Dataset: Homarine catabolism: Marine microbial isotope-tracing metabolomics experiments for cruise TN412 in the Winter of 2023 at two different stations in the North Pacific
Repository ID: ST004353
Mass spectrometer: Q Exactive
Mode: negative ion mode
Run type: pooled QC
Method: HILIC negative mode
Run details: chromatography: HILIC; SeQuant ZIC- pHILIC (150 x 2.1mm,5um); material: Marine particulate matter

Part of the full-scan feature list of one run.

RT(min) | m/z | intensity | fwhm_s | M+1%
22.69 | 269.116 | 5.3e4 | 7 | -
22.69 | 217.084 | 5.1e4 | 16 | -
22.69 | 131.060 | 4.8e4 | 55 | -
22.69 | 187.073 | 4.3e4 | 15 | -
22.71 | 61.001 | 2.6e5 | 8 | -
22.71 | 173.046 | 2.1e5 | 67 | -
22.71 | 241.084 | 7.3e4 | 69 | -
22.71 | 153.066 | 5.1e4 | 48 | -
22.72 | 177.041 | 9.7e4 | 21 | -
22.72 | 169.051 | 8.4e4 | 14 | -
22.72 | 242.105 | 4.9e4 | 31 | -
22.72 | 188.046 | 4.8e4 | 20 | -
22.74 | 123.055 | 4.5e5 | 22 | 7
22.74 | 188.057 | 1.3e5 | 41 | -
22.74 | 205.073 | 1.2e5 | 45 | -
22.74 | 94.040 | 1.1e5 | 45 | -
22.74 | 228.089 | 1.1e5 | 46 | -
22.74 | 124.039 | 6.2e4 | 14 | -
22.74 | 255.100 | 6.0e4 | 29 | -
22.74 | 244.084 | 5.8e4 | 52 | -
22.74 | 257.116 | 5.0e4 | 9 | -
22.74 | 186.067 | 4.8e4 | 22 | -
22.74 | 93.019 | 4.3e4 | 13 | -
22.75 | 117.020 | 1.5e5 | 43 | -
22.75 | 158.046 | 1.3e5 | 34 | -
22.75 | 191.093 | 1.1e5 | 59 | -
22.75 | 134.054 | 5.4e4 | 16 | -
22.75 | 152.082 | 4.4e4 | 16 | -
22.75 | 221.068 | 4.3e4 | 23 | -
22.77 | 183.067 | 9.5e4 | 34 | -
22.77 | 204.089 | 8.6e4 | 48 | -
22.77 | 170.047 | 6.8e4 | 35 | -
22.77 | 192.089 | 5.4e4 | 12 | -
22.77 | 160.070 | 4.5e4 | 7 | -
22.77 | 218.105 | 4.4e4 | 27 | -
22.78 | 274.909 | 5.2e4 | 20 | -
22.78 | 188.094 | 5.1e4 | 42 | -
22.78 | 237.089 | 4.4e4 | 22 | -
22.78 | 151.070 | 4.3e4 | 16 | -
22.80 | 112.003 | 6.1e4 | 32 | -
22.81 | 215.069 | 4.3e4 | 15 | -
22.83 | 135.055 | 1.8e5 | 20 | -
22.83 | 215.010 | 5.1e4 | 13 | -
22.84 | 206.068 | 6.4e4 | 36 | -
22.86 | 115.014 | 8.8e4 | 32 | -
22.86 | 107.060 | 5.3e4 | 28 | -
22.88 | 194.057 | 6.5e4 | 19 | -
22.88 | 148.112 | 5.0e4 | 40 | -
22.88 | 234.100 | 4.3e4 | 31 | -
22.89 | 104.024 | 1.5e5 | 61 | -
22.89 | 230.105 | 6.2e4 | 74 | -
22.89 | 64.018 | 5.5e4 | 20 | -
22.89 | 80.024 | 5.4e4 | 19 | -
22.89 | 93.020 | 5.4e4 | 17 | -
22.89 | 176.065 | 5.2e4 | 12 | -
22.89 | 245.914 | 5.1e4 | 20 | -
22.92 | 213.074 | 1.4e5 | 7 | -
22.92 | 191.975 | 7.4e4 | 46 | -
22.92 | 208.950 | 5.0e4 | 43 | -
22.92 | 212.132 | 4.7e4 | 48 | -
22.92 | 203.929 | 4.6e4 | 6 | -
22.97 | 272.924 | 7.5e4 | 27 | -
22.98 | 139.062 | 5.6e4 | 28 | -
22.98 | 173.977 | 4.6e4 | 49 | -
23.00 | 211.912 | 4.4e4 | 4 | -
23.05 | 61.017 | 2.9e5 | 7 | -
23.05 | 61.003 | 1.3e5 | 17 | -
23.06 | 61.027 | 7.8e4 | 13 | -
23.06 | 228.933 | 6.6e4 | 16 | -
23.08 | 133.984 | 1.5e5 | 97 | -
23.09 | 192.972 | 8.1e4 | 33 | -
23.11 | 148.961 | 3.2e5 | 137 | -
23.11 | 220.945 | 4.5e4 | 13 | -
23.12 | 190.974 | 2.1e5 | 45 | -
23.12 | 96.969 | 1.8e5 | 87 | -
23.14 | 150.959 | 5.8e4 | 44 | -
23.15 | 61.017 | 3.4e5 | 6 | -
23.15 | 61.004 | 4.5e4 | 7 | -
23.17 | 75.993 | 3.4e5 | 94 | -
23.17 | 134.981 | 1.7e5 | 77 | -
23.17 | 206.952 | 1.5e5 | 72 | -
23.19 | 130.040 | 4.1e5 | 57 | -
23.19 | 76.990 | 3.7e5 | 58 | -
23.19 | 134.071 | 1.4e5 | 12 | -
23.19 | 122.043 | 6.1e4 | 8 | -
23.19 | 93.019 | 4.4e4 | 16 | -
23.20 | 117.020 | 1.4e5 | 7 | -
23.20 | 162.078 | 6.0e4 | 65 | -
23.20 | 145.040 | 4.5e4 | 31 | -
23.22 | 213.074 | 1.5e5 | 10 | -
23.22 | 222.930 | 6.9e4 | 35 | -
23.25 | 214.081 | 1.3e5 | 77 | -
23.25 | 98.966 | 5.5e4 | 49 | -
23.26 | 61.017 | 3.4e5 | 5 | -
23.26 | 211.911 | 4.2e4 | 7 | -
23.28 | 122.967 | 6.8e4 | 9 | -
23.29 | 61.017 | 2.5e5 | 7 | -
23.29 | 174.974 | 4.7e4 | 39 | -
23.34 | 117.020 | 1.2e5 | 6 | -
23.34 | 112.014 | 6.4e4 | 33 | -
23.34 | 186.067 | 5.0e4 | 22 | -
23.34 | 155.036 | 4.9e4 | 30 | -
23.36 | 192.077 | 6.9e4 | 27 | -
23.36 | 245.914 | 4.8e4 | 5 | -
23.39 | 137.046 | 1.5e5 | 7 | -
23.42 | 99.008 | 4.4e4 | 8 | -
23.43 | 61.001 | 3.1e5 | 9 | -
23.43 | 141.030 | 1.9e5 | 17 | -
23.43 | 134.071 | 1.4e5 | 20 | -
23.43 | 61.036 | 7.5e4 | 70 | -
23.43 | 207.088 | 7.1e4 | 31 | -
23.43 | 112.998 | 6.3e4 | 70 | -
23.43 | 93.019 | 5.7e4 | 31 | -
23.43 | 80.024 | 5.4e4 | 25 | -
23.43 | 165.066 | 5.4e4 | 18 | -
23.45 | 119.024 | 4.5e5 | 22 | -
23.45 | 112.039 | 1.7e5 | 20 | -
23.45 | 117.020 | 1.2e5 | 12 | -
23.45 | 123.030 | 9.2e4 | 8 | -
23.45 | 174.030 | 5.0e4 | 21 | -
23.45 | 158.072 | 4.9e4 | 15 | -
23.45 | 196.062 | 4.4e4 | 27 | -
23.46 | 147.056 | 9.6e4 | 14 | -
23.46 | 124.039 | 8.5e4 | 6 | -
23.46 | 118.004 | 6.3e4 | 28 | -
23.46 | 103.029 | 5.1e4 | 11 | -
23.46 | 241.923 | 4.7e4 | 11 | -
23.48 | 192.041 | 6.1e4 | 14 | -
23.48 | 246.100 | 5.9e4 | 27 | -
23.48 | 80.013 | 4.5e4 | 17 | -
23.50 | 76.990 | 4.3e5 | 70 | -
23.50 | 172.051 | 1.0e5 | 18 | -
23.50 | 96.044 | 7.7e4 | 56 | -
23.50 | 146.046 | 5.2e4 | 27 | -
23.50 | 244.084 | 5.0e4 | 23 | -
23.50 | 169.061 | 4.3e4 | 12 | -
23.53 | 72.992 | 2.9e5 | 20 | -
23.53 | 100.039 | 1.8e5 | 29 | -
23.53 | 97.003 | 1.7e5 | 21 | -
23.53 | 94.963 | 6.1e4 | 11 | -
23.53 | 121.059 | 5.2e4 | 66 | -
23.53 | 110.037 | 4.4e4 | 13 | -
23.54 | 149.962 | 5.1e4 | 70 | -
23.56 | 117.928 | 4.9e4 | 20 | -
23.57 | 176.082 | 5.6e4 | 88 | -
23.57 | 208.950 | 5.5e4 | 14 | -
23.57 | 204.052 | 4.4e4 | 11 | -
23.59 | 116.927 | 3.7e5 | 69 | -
23.59 | 109.023 | 4.3e4 | 21 | -
23.60 | 61.017 | 4.2e5 | 9 | -
23.60 | 212.236 | 4.8e4 | 6 | -
23.62 | 96.008 | 4.3e5 | 5 | -
23.62 | 150.959 | 6.1e4 | 19 | -
23.63 | 61.027 | 7.2e4 | 27 | -
23.65 | 222.930 | 4.4e4 | 8 | -
23.67 | 246.100 | 5.2e4 | 26 | -
23.67 | 151.070 | 5.0e4 | 26 | -
23.67 | 244.084 | 5.0e4 | 15 | -
23.67 | 120.027 | 4.2e4 | 16 | -
23.68 | 191.975 | 5.7e4 | 33 | -
23.68 | 151.025 | 5.5e4 | 13 | -
23.71 | 151.014 | 4.4e4 | 6 | -
23.73 | 214.080 | 1.2e5 | 39 | -
23.73 | 107.037 | 5.4e4 | 10 | -
23.73 | 164.065 | 5.1e4 | 67 | -
23.76 | 111.038 | 4.3e4 | 6 | -
23.77 | 131.044 | 4.3e4 | 18 | -
23.79 | 61.017 | 3.0e5 | 11 | -
23.79 | 112.039 | 1.8e5 | 16 | -
23.79 | 126.066 | 6.3e4 | 31 | -
23.79 | 103.003 | 4.9e4 | 11 | -
23.79 | 90.018 | 4.9e4 | 7 | -
23.79 | 113.023 | 4.7e4 | 18 | -
23.80 | 100.998 | 4.5e4 | 16 | -
23.82 | 61.001 | 2.5e5 | 14 | -
23.82 | 80.013 | 4.7e4 | 14 | -
23.85 | 213.074 | 1.3e5 | 11 | -
23.85 | 185.083 | 4.6e4 | 9 | -
23.85 | 178.073 | 4.5e4 | 23 | -
23.87 | 117.020 | 1.2e5 | 19 | -
23.87 | 280.906 | 5.2e4 | 57 | -
23.87 | 255.233 | 4.6e4 | 6 | -
23.88 | 124.039 | 9.4e4 | 10 | -
23.88 | 185.046 | 6.2e4 | 26 | -
23.88 | 141.049 | 5.5e4 | 18 | -
23.88 | 176.065 | 5.1e4 | 23 | -
23.88 | 87.027 | 5.1e4 | 9 | -
23.88 | 161.035 | 5.0e4 | 6 | -
23.88 | 215.057 | 4.9e4 | 54 | -
23.90 | 139.062 | 6.5e4 | 49 | -
23.90 | 203.093 | 6.2e4 | 52 | -
23.90 | 106.016 | 5.1e4 | 25 | -
23.90 | 149.962 | 4.8e4 | 16 | -
23.90 | 137.940 | 4.6e4 | 10 | -
23.90 | 124.003 | 4.6e4 | 7 | -
23.91 | 188.046 | 5.7e4 | 73 | -
23.91 | 185.057 | 4.8e4 | 6 | -
23.93 | 117.020 | 1.3e5 | 10 | -
23.93 | 174.078 | 6.0e4 | 18 | -
23.93 | 61.036 | 4.8e4 | 7 | -
23.93 | 145.040 | 4.3e4 | 19 | -
23.94 | 120.056 | 4.1e5 | 9 | -
23.94 | 85.003 | 3.1e5 | 34 | -
23.94 | 108.044 | 8.4e4 | 52 | -
23.94 | 155.057 | 4.2e4 | 6 | -
23.96 | 174.940 | 4.3e4 | 18 | -
23.97 | 61.028 | 6.7e4 | 6 | -
23.99 | 128.034 | 1.2e5 | 15 | -
23.99 | 198.052 | 5.4e4 | 16 | -
23.99 | 169.051 | 4.6e4 | 35 | -
23.99 | 179.046 | 4.5e4 | 18 | -
23.99 | 93.019 | 4.5e4 | 6 | -
24.00 | 151.070 | 4.6e4 | 22 | -
24.02 | 214.081 | 1.0e5 | 26 | -
24.02 | 214.933 | 4.3e4 | 5 | -
24.07 | 111.038 | 5.4e4 | 26 | -
24.07 | 84.021 | 4.4e4 | 36 | -
24.08 | 124.003 | 5.2e4 | 28 | -
24.08 | 192.972 | 5.0e4 | 12 | -
24.08 | 208.073 | 4.4e4 | 25 | -
24.10 | 67.029 | 3.8e5 | 83 | -
24.11 | 124.039 | 8.3e4 | 12 | -
24.13 | 61.002 | 1.6e5 | 10 | -
24.13 | 117.020 | 1.1e5 | 7 | -
24.16 | 75.993 | 3.2e5 | 29 | -
24.17 | 214.933 | 6.1e4 | 15 | -
24.17 | 97.011 | 5.6e4 | 25 | -
24.17 | 125.054 | 4.8e4 | 6 | -
24.17 | 226.907 | 4.6e4 | 17 | -
24.19 | 134.981 | 1.1e5 | 11 | -
24.20 | 94.992 | 3.3e5 | 110 | -
24.20 | 61.116 | 9.7e4 | 8 | -
24.20 | 93.045 | 8.4e4 | 46 | -
24.20 | 202.062 | 5.0e4 | 7 | -
24.22 | 87.027 | 6.0e4 | 39 | -
24.22 | 159.040 | 5.0e4 | 28 | -
24.22 | 100.022 | 4.9e4 | 13 | -
24.24 | 122.024 | 1.1e5 | 59 | -
24.24 | 61.027 | 7.2e4 | 57 | -
24.24 | 122.043 | 6.2e4 | 69 | -
24.24 | 122.071 | 5.1e4 | 25 | -
24.24 | 184.036 | 4.3e4 | 18 | -
24.25 | 64.018 | 7.1e4 | 54 | -
24.25 | 126.066 | 6.8e4 | 22 | -
24.27 | 115.014 | 2.1e5 | 69 | -
24.27 | 116.034 | 1.4e5 | 60 | -
24.27 | 89.023 | 1.1e5 | 36 | -
24.27 | 181.061 | 6.5e4 | 27 | -
24.27 | 117.029 | 6.2e4 | 24 | -
24.27 | 117.091 | 5.4e4 | 27 | -
24.27 | 184.062 | 4.9e4 | 34 | -
24.28 | 158.035 | 1.6e5 | 8 | -
24.28 | 168.077 | 8.9e4 | 48 | -
24.28 | 93.019 | 5.0e4 | 14 | -
24.30 | 124.039 | 9.9e4 | 33 | -
24.30 | 248.922 | 6.6e4 | 15 | -
24.30 | 198.052 | 6.2e4 | 25 | -
24.30 | 165.066 | 5.2e4 | 33 | -
24.31 | 94.004 | 2.9e5 | 38 | -
24.31 | 112.003 | 2.2e5 | 59 | -
24.31 | 165.030 | 1.0e5 | 43 | -
24.31 | 78.918 | 9.7e4 | 50 | -
24.31 | 103.003 | 7.4e4 | 29 | -
24.31 | 220.084 | 7.1e4 | 35 | -
24.31 | 61.036 | 6.9e4 | 25 | -
24.31 | 90.018 | 6.6e4 | 25 | -
24.31 | 129.055 | 5.7e4 | 11 | -
24.31 | 100.998 | 5.1e4 | 20 | -
24.31 | 265.911 | 5.0e4 | 10 | -
24.33 | 126.030 | 2.7e5 | 64 | -
24.33 | 102.055 | 1.0e5 | 60 | -
24.33 | 83.000 | 9.0e4 | 27 | -
24.33 | 106.016 | 6.8e4 | 20 | -
24.33 | 219.088 | 6.5e4 | 52 | -
24.33 | 179.046 | 5.8e4 | 11 | -
24.33 | 229.073 | 5.5e4 | 14 | -
24.34 | 94.029 | 4.0e5 | 70 | -
24.34 | 166.025 | 7.8e4 | 22 | -
24.34 | 112.014 | 7.3e4 | 49 | -
24.34 | 185.046 | 5.2e4 | 19 | -
24.34 | 210.052 | 4.2e4 | 6 | -
24.36 | 90.018 | 7.8e4 | 7 | -
24.36 | 256.911 | 6.5e4 | 10 | -
24.36 | 346.877 | 6.3e4 | 7 | -
24.36 | 80.000 | 5.2e4 | 24 | -
24.36 | 164.057 | 4.8e4 | 21 | -
24.36 | 153.049 | 4.7e4 | 20 | -
24.36 | 211.083 | 4.4e4 | 6 | -
24.37 | 123.055 | 4.1e5 | 44 | -
24.37 | 180.077 | 1.0e5 | 47 | -
24.37 | 125.071 | 6.3e4 | 22 | -
24.39 | 84.019 | 3.5e5 | 65 | -
24.39 | 135.030 | 2.1e5 | 38 | -
24.39 | 117.020 | 1.4e5 | 15 | -
24.39 | 209.068 | 1.1e5 | 25 | -
24.39 | 196.072 | 8.3e4 | 27 | -
24.39 | 130.014 | 7.7e4 | 33 | -
24.39 | 204.052 | 5.1e4 | 41 | -
24.39 | 131.045 | 4.9e4 | 40 | -
24.39 | 165.049 | 4.5e4 | 11 | -
24.39 | 112.027 | 4.4e4 | 39 | -
24.40 | 204.089 | 6.6e4 | 34 | -
24.40 | 78.958 | 4.3e4 | 9 | -
24.42 | 247.912 | 6.9e4 | 8 | -
24.42 | 280.898 | 5.0e4 | 5 | -
24.43 | 100.003 | 3.8e5 | 44 | -
24.43 | 110.043 | 2.5e5 | 69 | -
24.43 | 126.019 | 1.9e5 | 53 | -
24.43 | 144.056 | 1.5e5 | 58 | -
24.43 | 88.003 | 1.4e5 | 48 | -
24.43 | 190.062 | 1.3e5 | 75 | -
24.43 | 230.068 | 9.0e4 | 6 | -
24.43 | 184.072 | 8.0e4 | 31 | -
24.43 | 259.920 | 6.6e4 | 15 | -
24.43 | 233.068 | 5.7e4 | 29 | -
24.43 | 82.016 | 5.5e4 | 13 | -
24.43 | 226.073 | 5.4e4 | 13 | -
24.43 | 147.019 | 4.6e4 | 15 | -
24.45 | 117.020 | 1.2e5 | 4 | -
24.45 | 121.003 | 8.8e4 | 37 | -
24.45 | 63.999 | 7.9e4 | 69 | -
24.45 | 207.052 | 7.8e4 | 25 | -
24.45 | 199.062 | 7.3e4 | 48 | -
24.45 | 289.897 | 6.4e4 | 6 | -
24.45 | 407.869 | 6.1e4 | 7 | -
24.45 | 325.892 | 5.9e4 | 6 | -
24.45 | 365.884 | 5.0e4 | 8 | -
24.45 | 333.880 | 4.4e4 | 8 | -
24.47 | 292.906 | 6.4e4 | 13 | -
24.47 | 107.011 | 4.8e4 | 12 | -
24.47 | 108.008 | 4.5e4 | 29 | -
24.48 | 61.017 | 3.0e5 | 6 | -
24.48 | 398.870 | 1.1e5 | 6 | -
24.48 | 353.877 | 6.7e4 | 6 | -
24.48 | 300.894 | 6.5e4 | 8 | -
24.48 | 439.845 | 5.5e4 | 6 | -
24.48 | 106.016 | 5.3e4 | 8 | -
24.50 | 93.033 | 2.7e5 | 97 | -
24.50 | 61.002 | 1.0e5 | 11 | -
24.50 | 142.025 | 8.3e4 | 40 | -
24.50 | 66.017 | 6.6e4 | 65 | -
24.50 | 163.025 | 5.0e4 | 8 | -
24.51 | 142.962 | 1.2e5 | 10 | -
24.51 | 80.013 | 9.3e4 | 37 | -
24.51 | 77.013 | 6.3e4 | 31 | -
24.51 | 67.001 | 5.0e4 | 9 | -
24.51 | 109.023 | 5.0e4 | 33 | -
24.53 | 484.838 | 9.2e4 | 5 | -
24.53 | 345.888 | 7.7e4 | 8 | -
24.53 | 153.041 | 6.7e4 | 43 | -
24.53 | 138.038 | 5.6e4 | 56 | -
24.53 | 590.803 | 5.3e4 | 8 | -
24.53 | 179.046 | 4.8e4 | 6 | -
24.54 | 184.007 | 1.1e5 | 52 | -
24.54 | 126.038 | 9.4e4 | 23 | -
24.54 | 144.029 | 7.0e4 | 53 | -
24.54 | 171.040 | 6.7e4 | 27 | -
24.54 | 70.029 | 5.5e4 | 8 | -
24.54 | 162.078 | 5.0e4 | 10 | -
24.54 | 146.054 | 4.3e4 | 6 | -
24.56 | 214.081 | 1.3e5 | 22 | -
24.56 | 213.074 | 1.3e5 | 7 | -
24.57 | 90.018 | 8.1e4 | 11 | -
24.57 | 129.055 | 5.2e4 | 6 | -
24.57 | 161.035 | 5.1e4 | 7 | -
24.59 | 61.998 | 1.1e5 | 20 | -
24.59 | 141.965 | 8.2e4 | 13 | -
24.59 | 80.024 | 5.8e4 | 45 | -
24.59 | 203.094 | 5.8e4 | 6 | -
24.59 | 104.034 | 4.8e4 | 9 | -
24.60 | 136.014 | 1.4e5 | 38 | -
24.60 | 93.028 | 8.3e4 | 37 | -
24.60 | 184.062 | 6.4e4 | 4 | -
24.60 | 84.021 | 5.8e4 | 11 | -
24.60 | 161.082 | 5.1e4 | 18 | -
24.62 | 222.915 | 3.8e5 | 16 | -
24.62 | 112.998 | 1.0e5 | 31 | -
24.62 | 337.889 | 9.6e4 | 8 | -
24.62 | 99.008 | 7.1e4 | 6 | -
24.63 | 196.935 | 1.3e5 | 14 | -
24.63 | 226.906 | 5.3e4 | 13 | -
24.65 | 312.902 | 4.3e5 | 18 | -
24.65 | 100.003 | 3.8e5 | 25 | -
24.65 | 79.029 | 2.0e5 | 70 | -
24.65 | 247.931 | 1.4e5 | 13 | -
24.65 | 137.054 | 1.3e5 | 44 | -
24.65 | 200.057 | 8.9e4 | 17 | -
24.65 | 114.985 | 8.2e4 | 15 | -
24.66 | 147.030 | 1.4e5 | 65 | -
24.66 | 95.060 | 1.2e5 | 6 | -
24.66 | 80.916 | 9.8e4 | 33 | -
24.66 | 207.088 | 7.0e4 | 28 | -
24.68 | 188.057 | 1.7e5 | 9 | -
24.68 | 108.056 | 1.6e5 | 89 | -
24.68 | 123.038 | 1.2e5 | 60 | -
24.68 | 159.030 | 1.1e5 | 14 | -
24.69 | 120.019 | 3.9e5 | 83 | -
24.69 | 328.879 | 2.9e5 | 22 | -
24.69 | 181.072 | 1.0e5 | 46 | -
24.71 | 262.908 | 2.7e5 | 14 | -
